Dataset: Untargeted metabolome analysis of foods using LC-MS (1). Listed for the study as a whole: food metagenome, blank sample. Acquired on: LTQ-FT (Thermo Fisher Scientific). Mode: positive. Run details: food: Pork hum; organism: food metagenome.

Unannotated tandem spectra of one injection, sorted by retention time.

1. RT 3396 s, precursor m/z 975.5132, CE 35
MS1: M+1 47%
344.751 : 197
421.061 : 224
438.961 : 164
457.306 : 329
553.461 : 287
578.134 : 226
614.470 : 720
615.480 : 999
632.963 : 501
651.302 : 221
730.017 : 280
812.143 : 255
813.285 : 300
908.774 : 240
909.971 : 341
915.550 : 163
953.384 : 187
957.115 : 245

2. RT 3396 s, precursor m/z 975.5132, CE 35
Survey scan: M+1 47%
268.750 : 368
331.386 : 297
457.280 : 319
458.439 : 394
475.139 : 314
483.665 : 257
597.453 : 270
615.235 : 583
616.457 : 305
633.134 : 999
633.977 : 507
650.603 : 656
651.254 : 395
737.268 : 301
813.497 : 589
908.908 : 913
934.667 : 367
954.616 : 431

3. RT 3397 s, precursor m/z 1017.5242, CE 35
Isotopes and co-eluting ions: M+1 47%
283.143 : 244
406.020 : 439
629.593 : 139
704.710 : 999
737.663 : 203
922.434 : 375
991.255 : 134

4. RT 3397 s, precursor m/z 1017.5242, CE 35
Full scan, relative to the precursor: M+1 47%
293.301 : 794
482.171 : 121
633.705 : 333
704.396 : 422
838.738 : 183
839.365 : 115
897.530 : 690
903.320 : 317
910.378 : 628
957.723 : 301
996.647 : 999

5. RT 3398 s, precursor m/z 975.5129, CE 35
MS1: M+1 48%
437.159 : 531
438.223 : 405
455.250 : 240
485.014 : 229
614.116 : 574
615.344 : 999
632.003 : 295
667.564 : 198
676.161 : 150
741.057 : 142
812.578 : 147
813.314 : 182
843.488 : 260
879.899 : 371
909.153 : 282
927.043 : 332
949.714 : 204
957.460 : 258

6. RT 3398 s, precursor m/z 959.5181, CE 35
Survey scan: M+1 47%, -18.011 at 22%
603.221 : 267
633.298 : 503
688.859 : 88
750.587 : 655
751.777 : 309
786.392 : 507
787.079 : 169
795.724 : 140
796.572 : 999
797.407 : 219
899.510 : 259
911.813 : 571
945.690 : 572

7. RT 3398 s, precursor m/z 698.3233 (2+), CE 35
338.377 : 188
449.175 : 518
450.234 : 755
479.548 : 244
574.555 : 254
575.855 : 362
585.194 : 171
611.821 : 590
613.559 : 265
632.815 : 189
679.645 : 171
680.449 : 186
685.799 : 226
802.300 : 596
806.587 : 999
889.249 : 156
930.235 : 446
1035.356 : 477

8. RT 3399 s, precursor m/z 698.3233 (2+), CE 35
449.244 : 768
450.391 : 82
462.502 : 224
525.892 : 135
567.145 : 389
626.405 : 60
628.013 : 508
634.776 : 116
642.898 : 156
671.150 : 494
686.894 : 999
747.248 : 139
831.969 : 225
911.388 : 54
975.230 : 203
1094.948 : 106

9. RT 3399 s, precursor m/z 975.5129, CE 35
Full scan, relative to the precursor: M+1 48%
438.978 : 259
457.292 : 576
477.888 : 249
562.404 : 750
615.346 : 958
616.252 : 696
633.159 : 279
651.210 : 500
813.000 : 343
813.882 : 778
846.595 : 328
887.615 : 370
909.493 : 297
910.301 : 634
935.240 : 276
942.555 : 315
949.519 : 999
957.943 : 709

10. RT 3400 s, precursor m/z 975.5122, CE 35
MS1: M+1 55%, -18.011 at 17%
455.782 : 244
456.443 : 336
597.365 : 256
614.368 : 999
615.516 : 256
630.737 : 390
632.048 : 494
633.333 : 300
650.258 : 251
744.561 : 297
788.615 : 231
812.195 : 897
813.387 : 659
828.162 : 471
911.214 : 329
953.107 : 548
957.808 : 265
960.282 : 226

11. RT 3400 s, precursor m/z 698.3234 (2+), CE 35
357.342 : 198
427.864 : 202
449.750 : 428
450.353 : 999
610.736 : 169
612.133 : 155
616.747 : 152
623.237 : 163
629.043 : 295
632.705 : 232
653.893 : 237
673.597 : 431
679.323 : 218
680.527 : 295
771.740 : 594
890.911 : 501
910.005 : 380
1027.725 : 404

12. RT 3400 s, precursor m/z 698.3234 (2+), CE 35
449.521 : 349
450.322 : 999
451.297 : 510
523.755 : 250
536.319 : 169
540.385 : 266
612.030 : 233
616.673 : 551
629.591 : 226
682.005 : 173
683.181 : 283
686.968 : 304
747.853 : 203
833.939 : 272
918.836 : 422
975.085 : 246
981.056 : 268
1256.467 : 222

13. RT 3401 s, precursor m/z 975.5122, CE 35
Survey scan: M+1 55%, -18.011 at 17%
339.288 : 530
439.353 : 964
554.482 : 402
579.581 : 391
597.460 : 393
615.189 : 999
633.141 : 849
832.232 : 574
834.529 : 542
839.094 : 649
844.792 : 403
852.454 : 368
938.995 : 635
945.853 : 394
949.278 : 607
953.044 : 582
958.362 : 509
959.265 : 329

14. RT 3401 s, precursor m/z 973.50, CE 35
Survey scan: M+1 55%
437.394 : 827
455.057 : 362
489.376 : 193
496.378 : 213
556.112 : 280
559.339 : 145
564.288 : 179
595.431 : 855
613.237 : 724
623.102 : 200
631.115 : 445
804.468 : 415
832.360 : 331
885.650 : 280
929.099 : 466
937.655 : 999
940.449 : 512
955.281 : 272

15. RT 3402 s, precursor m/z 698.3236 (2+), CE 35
398.408 : 597
450.172 : 868
485.310 : 384
535.230 : 462
594.090 : 756
612.570 : 395
637.311 : 907
645.081 : 650
662.644 : 327
680.594 : 999
734.025 : 791
740.234 : 391
742.763 : 899
761.768 : 983
799.442 : 359
826.639 : 577
830.663 : 743
902.545 : 289

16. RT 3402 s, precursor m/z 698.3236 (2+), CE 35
449.063 : 352
450.246 : 999
460.150 : 344
490.594 : 294
570.256 : 241
574.217 : 175
612.119 : 287
644.178 : 689
651.458 : 240
676.094 : 336
680.257 : 693
690.574 : 204
809.654 : 298
815.586 : 275
890.255 : 247
901.102 : 372
902.956 : 378
1152.593 : 172

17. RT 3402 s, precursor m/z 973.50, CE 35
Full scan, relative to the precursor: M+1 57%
361.191 : 58
405.329 : 40
437.372 : 126
455.487 : 420
501.028 : 290
553.411 : 88
567.508 : 48
595.486 : 184
613.461 : 455
631.160 : 671
680.049 : 150
718.447 : 220
786.069 : 475
839.103 : 50
846.924 : 123
909.288 : 210
933.189 : 999
955.074 : 121

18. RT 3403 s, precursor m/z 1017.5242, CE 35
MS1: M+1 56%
372.343 : 939
536.504 : 461
635.036 : 284
665.957 : 676
725.916 : 285
816.810 : 547
937.376 : 554
982.382 : 999

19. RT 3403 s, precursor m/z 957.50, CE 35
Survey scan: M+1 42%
276.735 : 59
422.012 : 167
473.224 : 215
613.515 : 153
619.739 : 98
631.457 : 154
648.266 : 576
711.628 : 195
742.651 : 345
775.241 : 169
859.811 : 131
878.964 : 580
881.593 : 115
897.047 : 114
910.784 : 999
921.557 : 104
935.060 : 310
941.242 : 505

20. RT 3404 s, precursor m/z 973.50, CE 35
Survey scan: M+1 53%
262.887 : 237
437.420 : 471
451.753 : 172
595.312 : 108
613.245 : 673
630.385 : 188
631.119 : 360
635.164 : 237
741.480 : 73
810.965 : 166
841.859 : 362
882.668 : 267
925.334 : 94
927.111 : 480
928.326 : 171
936.878 : 999
958.041 : 80
966.518 : 709

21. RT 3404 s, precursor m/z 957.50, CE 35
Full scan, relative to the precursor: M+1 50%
484.033 : 438
489.451 : 508
610.094 : 197
640.547 : 110
641.576 : 546
753.643 : 999
783.349 : 327
788.479 : 152
793.566 : 185
811.124 : 677
826.475 : 235
867.822 : 154
869.485 : 185
893.969 : 671
895.416 : 209
898.201 : 333
916.137 : 647
939.466 : 955

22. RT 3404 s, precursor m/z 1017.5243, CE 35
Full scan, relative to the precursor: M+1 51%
408.323 : 31
410.417 : 189
537.399 : 48
716.580 : 562
767.540 : 390
776.061 : 85
788.062 : 212
834.102 : 195
873.530 : 451
928.085 : 454
972.943 : 251
1000.485 : 999

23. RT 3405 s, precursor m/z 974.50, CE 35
283.880 : 73
441.861 : 158
613.571 : 67
621.108 : 224
632.057 : 436
743.035 : 313
838.404 : 271
854.387 : 73
855.850 : 186
881.658 : 97
886.985 : 115
898.284 : 226
915.411 : 126
953.949 : 619
956.962 : 243
957.586 : 400
958.848 : 999
959.936 : 92

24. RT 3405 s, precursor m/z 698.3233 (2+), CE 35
325.515 : 247
403.333 : 205
450.837 : 196
553.618 : 318
568.645 : 254
592.197 : 309
594.214 : 999
599.384 : 407
616.057 : 206
627.146 : 283
638.775 : 369
681.590 : 689
694.293 : 261
714.453 : 499
715.088 : 329
932.543 : 728
1232.840 : 277
1377.065 : 210

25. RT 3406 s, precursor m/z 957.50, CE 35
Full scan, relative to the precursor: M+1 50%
408.408 : 540
473.562 : 564
564.539 : 234
614.834 : 338
625.360 : 159
631.482 : 527
686.978 : 271
745.166 : 268
754.795 : 210
810.967 : 488
821.809 : 305
835.044 : 720
840.169 : 555
867.516 : 526
883.967 : 172
938.886 : 999
939.679 : 200
940.469 : 328

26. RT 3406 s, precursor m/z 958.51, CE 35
366.044 : 81
478.562 : 158
544.310 : 353
578.462 : 247
649.004 : 319
650.400 : 141
654.390 : 176
663.139 : 129
672.561 : 77
680.235 : 172
711.237 : 224
801.474 : 237
827.045 : 155
831.491 : 93
897.682 : 999
928.474 : 218
940.368 : 383
941.656 : 350

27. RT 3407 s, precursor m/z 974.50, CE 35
371.412 : 450
398.034 : 357
419.266 : 846
456.079 : 791
596.474 : 326
812.018 : 454
813.567 : 508
818.423 : 642
841.706 : 524
858.720 : 295
871.847 : 520
880.134 : 579
890.617 : 999
952.417 : 236
956.560 : 318
960.408 : 858
964.130 : 313
966.943 : 344

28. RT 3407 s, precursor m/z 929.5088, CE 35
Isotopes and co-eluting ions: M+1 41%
555.502 : 112
681.159 : 47
821.175 : 653
853.514 : 326
886.275 : 999
892.949 : 256
911.530 : 156
915.709 : 31

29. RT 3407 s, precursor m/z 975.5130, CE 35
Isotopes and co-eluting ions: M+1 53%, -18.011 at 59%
327.259 : 150
472.776 : 74
616.136 : 229
634.112 : 172
767.303 : 167
893.350 : 177
918.260 : 173
921.161 : 169
933.596 : 239
941.763 : 62
943.003 : 170
954.745 : 999
960.717 : 138

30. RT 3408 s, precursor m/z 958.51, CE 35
311.248 : 227
425.312 : 62
473.412 : 244
485.406 : 345
499.451 : 153
510.232 : 503
649.909 : 317
671.360 : 70
681.715 : 439
718.652 : 999
781.682 : 76
821.442 : 874
841.433 : 73
887.517 : 80
897.549 : 408
914.638 : 262
940.544 : 297
941.845 : 699

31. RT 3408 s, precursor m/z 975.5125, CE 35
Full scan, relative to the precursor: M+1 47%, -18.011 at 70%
439.124 : 172
457.411 : 300
599.424 : 319
617.658 : 409
632.676 : 703
658.093 : 161
687.971 : 182
748.701 : 425
812.682 : 444
864.319 : 416
895.869 : 681
911.473 : 681
914.831 : 370
920.844 : 489
939.635 : 999
944.696 : 426
956.551 : 153
959.650 : 465

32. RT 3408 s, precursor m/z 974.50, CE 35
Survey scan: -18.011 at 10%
437.308 : 207
572.422 : 244
596.524 : 143
627.343 : 128
648.441 : 143
670.307 : 89
723.811 : 999
746.055 : 260
772.546 : 419
811.999 : 101
907.473 : 190
915.617 : 162
917.779 : 162
930.186 : 711
938.753 : 420
956.654 : 515
960.410 : 632

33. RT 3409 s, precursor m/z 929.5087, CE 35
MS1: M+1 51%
397.129 : 36
405.676 : 51
520.212 : 92
555.547 : 156
599.368 : 301
644.470 : 80
731.182 : 82
771.642 : 216
776.540 : 675
798.044 : 180
851.927 : 121
875.354 : 30
885.043 : 58
891.403 : 35
894.832 : 99
910.782 : 999
912.608 : 77

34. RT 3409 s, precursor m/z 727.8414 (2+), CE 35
512.714 : 309
594.050 : 233
601.442 : 306
612.070 : 378
646.444 : 313
657.983 : 701
682.266 : 859
683.591 : 269
690.545 : 236
691.410 : 293
718.280 : 999
821.961 : 299
845.862 : 245
868.320 : 234
914.800 : 338
990.080 : 353
1007.730 : 276
1338.724 : 266

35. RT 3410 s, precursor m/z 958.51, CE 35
812.190 : 173
851.160 : 999
852.871 : 872
896.189 : 703
913.033 : 801
929.707 : 311

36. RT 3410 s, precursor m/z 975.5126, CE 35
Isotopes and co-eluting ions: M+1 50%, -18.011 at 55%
256.310 : 381
322.266 : 102
401.272 : 579
423.188 : 127
440.443 : 298
598.618 : 235
616.787 : 348
617.449 : 472
633.813 : 359
814.459 : 999
917.571 : 157
918.763 : 96
958.854 : 536

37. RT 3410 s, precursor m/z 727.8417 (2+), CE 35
289.297 : 219
333.431 : 330
468.783 : 232
502.374 : 240
518.226 : 301
574.354 : 197
577.088 : 227
685.476 : 544
695.726 : 556
708.029 : 648
709.749 : 248
710.492 : 523
711.249 : 999
783.197 : 424
893.101 : 528
1014.436 : 828
1023.156 : 400
1121.442 : 676

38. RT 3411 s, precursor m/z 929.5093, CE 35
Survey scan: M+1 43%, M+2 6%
419.481 : 49
470.554 : 101
493.301 : 257
599.286 : 443
748.951 : 80
796.684 : 40
822.651 : 675
901.530 : 452
907.102 : 209
911.709 : 122
916.382 : 999

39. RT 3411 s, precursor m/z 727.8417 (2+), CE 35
288.943 : 183
468.551 : 138
547.759 : 69
556.377 : 160
565.641 : 62
607.079 : 63
633.309 : 69
641.207 : 65
646.738 : 105
697.188 : 67
710.119 : 64
813.460 : 73
840.998 : 109
894.017 : 73
934.854 : 58
975.148 : 999
1042.524 : 59
1129.674 : 67

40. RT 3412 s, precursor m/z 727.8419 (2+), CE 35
542.391 : 65
555.387 : 404
601.623 : 254
682.965 : 166
765.584 : 712
827.727 : 685
884.221 : 735
952.286 : 236
974.840 : 999
1114.693 : 718
1121.440 : 132
1271.365 : 184
1307.041 : 421

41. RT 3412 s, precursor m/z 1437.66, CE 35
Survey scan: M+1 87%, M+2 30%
506.277 : 999
519.528 : 419
813.774 : 273
1111.747 : 135
1225.738 : 475
1394.867 : 202

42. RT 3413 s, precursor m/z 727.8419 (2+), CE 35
289.047 : 437
459.738 : 195
468.701 : 221
547.458 : 346
558.182 : 123
646.532 : 556
661.464 : 141
680.372 : 141
681.408 : 188
690.796 : 226
861.202 : 118
936.198 : 251
954.103 : 156
974.550 : 316
975.165 : 999
976.046 : 205
1008.311 : 138
1129.756 : 243

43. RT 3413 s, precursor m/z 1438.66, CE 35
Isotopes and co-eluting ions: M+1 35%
817.736 : 49
1008.826 : 81
1183.729 : 139
1190.709 : 165
1298.098 : 280
1406.852 : 113
1419.457 : 999

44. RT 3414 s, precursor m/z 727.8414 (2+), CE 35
468.713 : 204
556.462 : 122
579.511 : 66
632.546 : 66
639.401 : 50
646.623 : 362
680.499 : 55
687.503 : 80
705.476 : 57
736.419 : 48
813.088 : 230
859.602 : 94
915.036 : 67
935.219 : 50
936.157 : 102
954.186 : 48
975.229 : 999
1130.308 : 179

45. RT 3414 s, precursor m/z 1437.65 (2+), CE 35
1889.083 : 249
1905.710 : 161
1911.912 : 115
1913.078 : 999
1915.299 : 766
1920.642 : 179
1924.761 : 131
1925.775 : 231
1940.911 : 114
1943.096 : 495
1951.895 : 102
1968.966 : 492
1978.421 : 157
1980.527 : 996
1991.208 : 916
1992.862 : 213
1993.706 : 588
1997.551 : 407

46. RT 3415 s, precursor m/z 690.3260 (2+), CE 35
258.243 : 226
524.219 : 225
588.993 : 258
600.813 : 402
607.680 : 361
618.748 : 553
645.224 : 264
651.235 : 268
672.162 : 895
678.756 : 515
776.334 : 999
777.638 : 793
794.064 : 772
811.410 : 599
953.749 : 520
964.281 : 252
1056.671 : 585
1154.006 : 343

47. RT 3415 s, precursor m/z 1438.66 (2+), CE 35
1863.651 : 91
1901.824 : 80
1916.823 : 105
1950.535 : 49
1955.432 : 61
1963.456 : 268
1964.626 : 54
1966.173 : 209
1967.622 : 87
1968.478 : 321
1972.145 : 55
1976.522 : 53
1980.021 : 213
1983.222 : 153
1990.512 : 193
1991.766 : 600
1996.803 : 999
1997.626 : 55

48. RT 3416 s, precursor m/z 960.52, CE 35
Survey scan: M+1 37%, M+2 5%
314.108 : 72
357.801 : 91
485.428 : 84
652.461 : 114
796.252 : 207
797.394 : 548
814.468 : 75
922.185 : 999
922.845 : 81
942.943 : 96
951.121 : 221

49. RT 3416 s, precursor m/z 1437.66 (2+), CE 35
1847.795 : 183
1890.159 : 275
1904.344 : 179
1908.325 : 190
1916.078 : 179
1922.260 : 209
1924.641 : 175
1938.087 : 291
1939.167 : 392
1944.353 : 309
1953.340 : 194
1958.638 : 450
1966.333 : 150
1971.377 : 478
1976.037 : 301
1985.826 : 379
1987.745 : 400
1995.574 : 999

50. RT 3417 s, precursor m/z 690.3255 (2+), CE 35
256.504 : 372
364.495 : 481
460.447 : 681
503.511 : 271
544.380 : 262
582.964 : 218
590.706 : 361
642.434 : 863
653.592 : 828
672.228 : 349
678.979 : 446
711.054 : 999
722.337 : 467
804.774 : 193
816.133 : 598
825.609 : 321
1013.725 : 322
1099.677 : 167

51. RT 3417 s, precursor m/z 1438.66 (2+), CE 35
1756.805 : 56
1835.098 : 96
1878.492 : 50
1897.231 : 81
1906.762 : 999
1917.872 : 65
1936.310 : 291
1944.780 : 79
1960.887 : 79
1971.977 : 47
1975.523 : 60
1978.625 : 319
1979.941 : 188
1986.739 : 108
1989.537 : 56
1992.796 : 74
1996.655 : 80
1999.831 : 619

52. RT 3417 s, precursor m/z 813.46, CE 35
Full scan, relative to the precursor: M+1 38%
233.075 : 73
273.310 : 41
313.308 : 58
381.407 : 114
415.297 : 250
421.305 : 441
431.396 : 196
439.381 : 999
443.493 : 68
456.426 : 78
457.407 : 804
475.333 : 121
579.443 : 212
597.491 : 886
615.182 : 879
615.851 : 101
632.998 : 400
698.016 : 107

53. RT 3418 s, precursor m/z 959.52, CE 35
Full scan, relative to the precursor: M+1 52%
253.058 : 936
286.038 : 470
423.093 : 311
435.794 : 165
438.945 : 719
463.148 : 395
485.205 : 999
501.055 : 320
566.976 : 115
615.401 : 191
631.617 : 911
876.369 : 165
885.453 : 116
899.321 : 508
920.492 : 386
938.623 : 371

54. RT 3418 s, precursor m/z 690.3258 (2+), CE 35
294.895 : 334
397.164 : 330
485.986 : 336
512.482 : 479
594.832 : 457
608.324 : 835
624.103 : 434
630.371 : 792
639.272 : 470
643.674 : 440
660.802 : 433
664.737 : 999
668.068 : 732
672.307 : 880
678.619 : 457
745.717 : 673
816.744 : 721
854.108 : 337

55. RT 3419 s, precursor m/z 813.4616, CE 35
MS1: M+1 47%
239.266 : 43
243.132 : 48
381.402 : 66
403.464 : 98
409.251 : 52
421.461 : 566
439.187 : 841
439.832 : 55
457.266 : 723
472.543 : 54
509.476 : 53
528.289 : 56
567.398 : 72
579.493 : 139
597.375 : 728
615.274 : 999
633.177 : 270
710.666 : 46

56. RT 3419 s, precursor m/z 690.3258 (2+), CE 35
560.795 : 182
608.458 : 192
630.093 : 287
643.220 : 173
646.935 : 131
664.561 : 469
672.284 : 999
673.112 : 148
675.387 : 169
741.349 : 253
782.163 : 135
806.021 : 853
817.909 : 196
826.148 : 404
853.534 : 579
1001.805 : 290
1013.813 : 192
1026.729 : 199

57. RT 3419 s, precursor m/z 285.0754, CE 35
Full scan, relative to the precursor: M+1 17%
145.043 : 53
167.101 : 96
225.121 : 133
229.155 : 168
257.031 : 138
267.067 : 58
270.079 : 999
271.157 : 163

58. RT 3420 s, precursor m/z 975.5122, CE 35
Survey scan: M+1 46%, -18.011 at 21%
321.201 : 60
439.308 : 416
457.417 : 444
485.328 : 76
534.370 : 59
579.471 : 59
597.503 : 294
614.219 : 279
615.305 : 999
632.002 : 91
632.796 : 256
633.465 : 126
649.393 : 61
650.801 : 132
812.653 : 247
813.348 : 133
906.375 : 116
922.943 : 113

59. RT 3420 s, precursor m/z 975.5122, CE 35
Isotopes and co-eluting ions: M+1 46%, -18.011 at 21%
351.200 : 61
421.386 : 174
439.351 : 342
457.195 : 650
473.508 : 43
482.894 : 39
501.008 : 64
579.442 : 34
597.535 : 171
615.371 : 999
616.541 : 74
632.893 : 505
633.584 : 56
651.092 : 47
757.908 : 38
799.124 : 33
813.171 : 258
895.361 : 45

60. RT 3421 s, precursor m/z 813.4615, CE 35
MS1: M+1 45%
265.205 : 32
299.350 : 99
365.420 : 70
381.377 : 102
403.319 : 58
421.416 : 252
439.230 : 580
457.341 : 960
579.215 : 339
597.317 : 999
601.507 : 30
615.129 : 815
615.827 : 63
633.170 : 453
681.396 : 43
714.891 : 79
785.488 : 35

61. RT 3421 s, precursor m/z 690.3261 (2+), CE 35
420.958 : 276
458.180 : 239
526.145 : 383
529.318 : 358
654.481 : 260
662.427 : 931
669.514 : 955
673.473 : 531
678.792 : 648
681.751 : 245
699.957 : 548
712.316 : 271
746.711 : 366
747.865 : 999
865.713 : 437
878.964 : 694
893.639 : 244
1263.893 : 364

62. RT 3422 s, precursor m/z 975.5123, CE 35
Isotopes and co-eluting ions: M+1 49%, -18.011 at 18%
345.102 : 36
439.411 : 382
457.053 : 255
457.802 : 56
501.100 : 123
579.430 : 61
597.413 : 236
615.233 : 999
616.255 : 49
632.875 : 282
633.534 : 118
651.198 : 66
652.513 : 41
795.216 : 52
813.174 : 176
894.474 : 59
932.240 : 96
955.084 : 130

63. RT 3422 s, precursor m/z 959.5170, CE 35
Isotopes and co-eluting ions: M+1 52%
432.395 : 252
443.162 : 500
485.284 : 688
498.952 : 379
503.266 : 999
594.689 : 266
597.747 : 349
633.727 : 376
667.571 : 395
671.355 : 931
681.860 : 341
722.534 : 392
796.855 : 335
813.305 : 798
828.313 : 191
899.975 : 513
941.072 : 386
944.074 : 335

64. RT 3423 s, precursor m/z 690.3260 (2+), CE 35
404.481 : 455
575.340 : 384
577.537 : 812
588.650 : 442
591.429 : 583
604.683 : 633
643.060 : 396
653.907 : 495
661.669 : 655
668.080 : 403
671.954 : 938
672.560 : 648
674.506 : 966
745.131 : 784
797.550 : 800
811.151 : 842
947.112 : 999
1068.405 : 377

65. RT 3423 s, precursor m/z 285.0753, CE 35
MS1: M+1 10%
144.962 : 71
167.023 : 46
225.142 : 146
229.049 : 155
242.088 : 30
257.244 : 215
267.264 : 46
270.071 : 999
271.109 : 119

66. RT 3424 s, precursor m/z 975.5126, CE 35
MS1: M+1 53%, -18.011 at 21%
291.282 : 246
311.126 : 106
320.744 : 162
421.476 : 431
423.753 : 47
439.165 : 191
445.297 : 170
457.234 : 257
474.696 : 357
500.546 : 342
579.296 : 230
597.514 : 998
615.078 : 475
615.678 : 634
632.989 : 999
813.036 : 279
825.309 : 313
881.338 : 102

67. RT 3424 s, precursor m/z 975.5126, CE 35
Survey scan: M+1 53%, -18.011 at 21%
403.437 : 137
421.759 : 105
439.421 : 241
457.160 : 447
458.277 : 195
472.390 : 136
579.327 : 224
615.529 : 999
616.552 : 228
632.835 : 512
650.487 : 113
758.352 : 133
813.328 : 766
845.124 : 203
878.402 : 208
934.660 : 133
944.470 : 153
958.465 : 106

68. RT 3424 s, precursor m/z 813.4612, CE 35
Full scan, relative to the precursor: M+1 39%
409.456 : 68
421.279 : 264
422.384 : 180
439.288 : 559
440.332 : 271
457.253 : 616
458.297 : 343
579.400 : 196
580.493 : 96
597.439 : 523
598.330 : 155
614.782 : 250
615.395 : 999
616.252 : 503
633.123 : 244
634.104 : 88
711.949 : 72
722.260 : 76

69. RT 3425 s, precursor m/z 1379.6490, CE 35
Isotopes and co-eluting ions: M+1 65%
1365.316 : 999

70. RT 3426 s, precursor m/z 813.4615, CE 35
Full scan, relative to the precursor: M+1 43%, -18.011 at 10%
403.438 : 68
409.117 : 62
421.516 : 304
422.412 : 170
439.410 : 563
457.271 : 865
458.413 : 189
579.419 : 140
580.401 : 64
586.940 : 43
597.346 : 702
598.324 : 209
615.284 : 999
616.278 : 457
633.196 : 224
634.194 : 119
650.945 : 107
774.386 : 121

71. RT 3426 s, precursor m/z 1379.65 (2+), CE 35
1839.383 : 142
1868.096 : 467
1881.512 : 187
1921.701 : 229
1935.398 : 234
1937.481 : 269
1943.932 : 214
1951.330 : 540
1955.340 : 155
1959.058 : 197
1961.321 : 261
1965.478 : 613
1967.516 : 169
1972.041 : 137
1973.143 : 217
1989.957 : 999
1994.229 : 731
1997.028 : 167

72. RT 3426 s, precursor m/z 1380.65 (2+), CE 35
1888.177 : 503
1907.593 : 369
1911.812 : 494
1917.335 : 263
1920.910 : 291
1930.683 : 739
1935.672 : 491
1941.599 : 179
1951.694 : 205
1955.058 : 209
1975.452 : 337
1981.242 : 335
1985.004 : 395
1989.524 : 171
1991.470 : 999
1995.545 : 190
1998.923 : 367
1999.813 : 236

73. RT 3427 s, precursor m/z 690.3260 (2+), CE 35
203.611 : 156
255.059 : 183
427.540 : 143
490.113 : 357
601.192 : 76
621.655 : 125
632.130 : 748
649.746 : 94
650.857 : 999
653.931 : 254
655.226 : 647
659.443 : 270
673.086 : 312
673.797 : 100
780.523 : 331
1009.975 : 119
1248.559 : 88

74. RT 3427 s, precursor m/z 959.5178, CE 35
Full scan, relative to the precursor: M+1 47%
447.331 : 171
618.283 : 56
619.006 : 484
671.601 : 189
724.734 : 123
814.454 : 81
820.451 : 152
839.198 : 456
861.560 : 57
897.284 : 401
903.807 : 139
921.635 : 486
933.090 : 103
939.573 : 386
943.190 : 999
955.430 : 60
